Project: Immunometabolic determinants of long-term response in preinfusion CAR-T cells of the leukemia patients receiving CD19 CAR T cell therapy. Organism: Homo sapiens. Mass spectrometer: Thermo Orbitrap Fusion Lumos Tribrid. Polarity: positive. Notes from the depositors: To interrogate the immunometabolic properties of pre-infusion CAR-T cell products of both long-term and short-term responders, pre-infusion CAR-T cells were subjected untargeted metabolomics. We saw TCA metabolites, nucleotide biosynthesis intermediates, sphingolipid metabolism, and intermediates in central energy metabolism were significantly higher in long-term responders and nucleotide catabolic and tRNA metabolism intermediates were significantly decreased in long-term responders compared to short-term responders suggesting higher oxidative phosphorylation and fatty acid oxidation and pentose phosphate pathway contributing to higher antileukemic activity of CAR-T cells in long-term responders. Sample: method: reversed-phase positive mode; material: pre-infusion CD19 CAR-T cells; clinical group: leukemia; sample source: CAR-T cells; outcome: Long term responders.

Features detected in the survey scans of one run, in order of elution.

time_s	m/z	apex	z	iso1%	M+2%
252	145.0841	5.9e5	-	-	-
252	106.0731	5.1e5	-	-	-
252	166.5448	4.0e5	-	-	-
252	191.0896	3.7e5	-	-	-
252	166.7923	3.7e5	-	-	-
252	109.0558	3.1e5	-	-	-
252	149.0596	3.0e5	-	-	-
252	107.0489	1.9e5	-	-	-
253	377.1362	3.8e5	-	-	-
253	169.9771	2.3e5	-	-	-
253	120.7476	2.3e5	-	-	-
253	161.0923	2.2e5	-	-	-
253	251.0421	5.7e5	-	-	-
253	446.1212	2.8e5	-	-	-
254	267.0145	4.0e5	-	-	-
254	709.0420	2.2e5	-	-	-
255	555.5885	4.2e5	-	-	-
255	555.9226	1.9e5	-	-	-
255	832.8790	1.7e5	2	65	-
255	217.1047	5.5e5	-	-	-
255	178.1226	4.4e5	-	-	-
255	919.4116	1.9e5	2	86	-
256	203.0484	1.9e5	-	-	-
257	231.0841	4.8e5	-	-	-
257	498.2688	3.3e5	-	-	-
257	186.9563	2.7e5	-	-	-
257	219.1339	2.7e5	-	-	-
257	131.1178	1.3e6	-	-	-
257	663.6883	1.2e6	3	102	-
257	498.0181	2.9e5	2	70	-
257	790.3347	2.3e5	2	86	-
257	202.1073	2.2e5	-	-	-
257	209.1018	1.8e5	-	-	-
258	220.1180	1.2e6	-	-	-
258	242.1000	5.6e5	-	-	-
258	730.7158	4.0e5	-	-	-
258	626.3285	3.0e5	-	-	-
258	626.6141	2.2e5	-	-	-
258	626.7579	1.9e5	-	-	-
258	730.5479	3.2e5	3	130	-
258	626.4712	3.1e5	-	-	-
258	731.0497	2.5e5	-	-	-
259	474.1733	7.8e5	1	25	-
259	178.2848	6.6e5	-	-	-
259	1001.5005	3.1e5	-	-	-
259	714.5051	1.9e5	-	-	-
259	1000.8997	1.8e5	-	-	-
259	701.9290	1.8e5	-	-	-
259	996.3033	1.4e6	-	-	-
259	1245.1269	8.4e5	-	-	-
259	1251.1223	6.4e5	-	-	-
259	623.9451	5.6e5	-	-	-
259	718.5100	5.4e5	-	-	-
259	1250.8723	4.9e5	2	106	-
259	1251.6224	4.4e5	-	-	-
259	222.1489	3.4e5	-	-	-
259	697.2141	3.4e5	-	-	-
259	837.2577	3.3e5	3	208	-
259	697.3574	3.1e5	-	-	-
259	1001.3007	2.8e5	-	-	-
259	621.1929	2.5e5	-	-	-
259	1001.1019	2.4e5	-	-	-
259	1255.6259	2.3e5	2	88	-
259	697.5007	2.2e5	-	-	-
259	1001.6998	2.1e5	-	-	-
259	716.9327	1.9e5	-	-	-
260	718.0807	1.3e6	-	-	-
260	718.2237	1.2e6	-	-	-
260	718.3671	8.2e5	-	-	-
260	717.9373	7.8e5	-	-	-
260	628.4465	6.6e5	-	-	-
260	724.2277	5.8e5	-	-	-
260	837.4252	5.8e5	3	143	-
260	628.5721	5.8e5	-	-	-
260	628.3213	4.6e5	2	55	-
260	724.0852	4.4e5	-	-	-
260	723.7981	4.2e5	-	-	-
260	717.7945	4.0e5	-	-	-
260	718.6521	3.4e5	-	-	-
260	628.6973	3.4e5	-	-	-
260	1004.9095	3.3e5	-	-	-
260	724.3705	3.0e5	-	-	-
260	709.9323	2.9e5	-	-	-
260	167.0128	2.3e5	-	-	-
260	1255.8820	2.3e5	1	76	-
260	1005.5083	2.2e5	-	-	-
260	203.1389	2.0e5	-	-	-
260	1005.3096	1.9e5	-	-	-
261	1005.1085	4.1e5	-	-	-
261	1013.3158	2.6e5	-	-	-
261	633.6997	2.5e5	-	-	-
261	1004.7085	2.5e5	1	64	-
261	844.4277	2.5e5	3	119	-
261	131.1178	1.3e6	-	-	-
261	179.0897	5.9e5	-	-	-
261	633.5749	3.2e5	-	-	-
261	133.0840	3.0e5	-	-	-
261	844.5970	2.8e5	-	-	-
262	208.1896	6.8e5	-	-	-
262	113.1072	4.6e5	-	-	-
262	723.9415	4.4e5	-	-	-
262	557.0821	4.3e5	-	-	-
262	997.4723	3.4e5	-	-	-
262	997.2228	3.0e5	2	115	-
262	724.5137	1.8e5	-	-	-
262	926.4613	8.3e5	3	166	-
262	178.2845	3.4e5	-	-	-
262	551.5114	2.1e5	-	-	-
262	997.9748	1.7e5	-	-	-
263	619.8227	1.4e6	2	67	-
263	708.0817	1.3e6	1	37	-
263	991.3119	1.2e6	-	-	-
263	556.8818	1.2e6	-	-	-
263	991.5119	1.1e6	-	-	-
263	991.7129	1.0e6	-	-	-
263	1238.8869	1.0e6	2	77	-
263	708.9410	8.7e5	-	-	-
263	173.1284	8.7e5	-	-	-
263	991.1111	8.5e5	1	37	-
263	826.9301	8.2e5	-	-	-
263	1238.6370	8.1e5	2	110	-
263	825.9272	8.0e5	-	-	-
263	991.9132	7.6e5	-	-	-
263	619.6972	7.6e5	-	-	-
263	298.0970	7.3e5	-	-	-
263	620.4494	6.8e5	-	-	-
263	125.9862	5.4e5	-	-	-
263	990.9107	3.4e5	-	-	-
263	1238.3852	3.3e5	-	-	-
263	620.5744	2.6e5	-	-	-
263	180.1020	2.5e5	-	-	-
263	625.0761	2.1e5	-	-	-
263	1244.6310	1.8e5	-	-	-
263	677.6959	4.3e5	-	-	-
263	833.0977	2.5e5	3	103	-
263	714.6581	2.1e5	-	-	-
263	624.9515	2.0e5	-	-	-
263	625.3277	2.0e5	-	-	-
263	921.0995	1.9e5	-	-	-
264	232.1545	4.0e5	-	-	-
265	143.0396	5.2e5	-	-	-
266	239.1491	1.5e6	-	-	-
266	694.9293	1.4e6	-	-	-
266	626.3217	1.4e6	-	-	-
266	835.0917	1.3e6	-	-	-
266	1252.1277	1.3e6	-	-	-
266	834.5871	1.2e6	3	138	-
266	202.0867	1.1e6	-	-	-
266	998.1007	1.0e6	-	-	-
266	703.6476	1.0e6	-	-	-
266	715.6516	1.0e6	-	-	-
266	716.2238	9.5e5	-	-	-
266	703.7927	9.0e5	-	-	-
266	1002.2992	8.7e5	-	-	-
266	1246.6243	8.5e5	-	-	-
266	1252.6210	8.0e5	-	-	-
266	201.0698	7.1e5	-	-	-
266	137.9868	6.7e5	-	-	-
266	1252.3732	6.4e5	2	236	-
266	707.5082	6.3e5	-	-	-
266	998.3005	6.0e5	-	-	-
266	707.7899	5.9e5	-	-	-
266	626.4467	5.3e5	-	-	-
266	825.5898	5.2e5	-	-	-
266	1001.9084	5.2e5	-	-	-
266	619.4449	5.0e5	-	-	-
266	716.3682	4.9e5	-	-	-
266	721.5112	4.8e5	-	-	-
266	1251.6245	4.7e5	-	-	-
266	128.9507	3.9e5	-	-	-
266	462.1463	3.9e5	-	-	-
266	132.1212	3.5e5	-	-	-
266	136.0215	2.6e5	-	-	-
266	124.0393	5.6e5	-	-	-
266	171.0763	3.7e5	-	-	-
266	331.0023	2.1e5	-	-	-
267	113.0708	6.5e5	1	9	-
267	179.0928	5.3e5	-	-	-
267	125.0363	5.2e5	-	-	-
267	115.0501	2.9e5	-	-	-
267	160.1161	2.2e5	-	-	-
267	128.0706	2.1e5	-	-	-
267	181.1224	1.9e5	-	-	-
267	520.1395	1.8e5	-	-	-
267	715.7954	8.3e5	-	-	-
267	626.6971	2.4e5	-	-	-
267	631.5752	1.8e5	-	-	-
268	715.5075	4.5e5	-	-	-
268	626.5725	3.8e5	-	-	-
270	127.0865	7.3e5	-	-	-
270	1001.7085	3.6e5	-	-	-
270	1001.5061	2.7e5	-	-	-
270	205.0971	1.6e6	-	-	-
270	618.4498	1.6e6	-	-	-
270	329.1217	1.6e6	-	-	-
270	706.6561	1.5e6	-	-	-
270	617.6982	1.3e6	1	12	-
270	495.1888	1.1e6	-	-	-
270	823.2618	1.0e6	-	-	-
270	197.0493	1.0e6	-	-	-
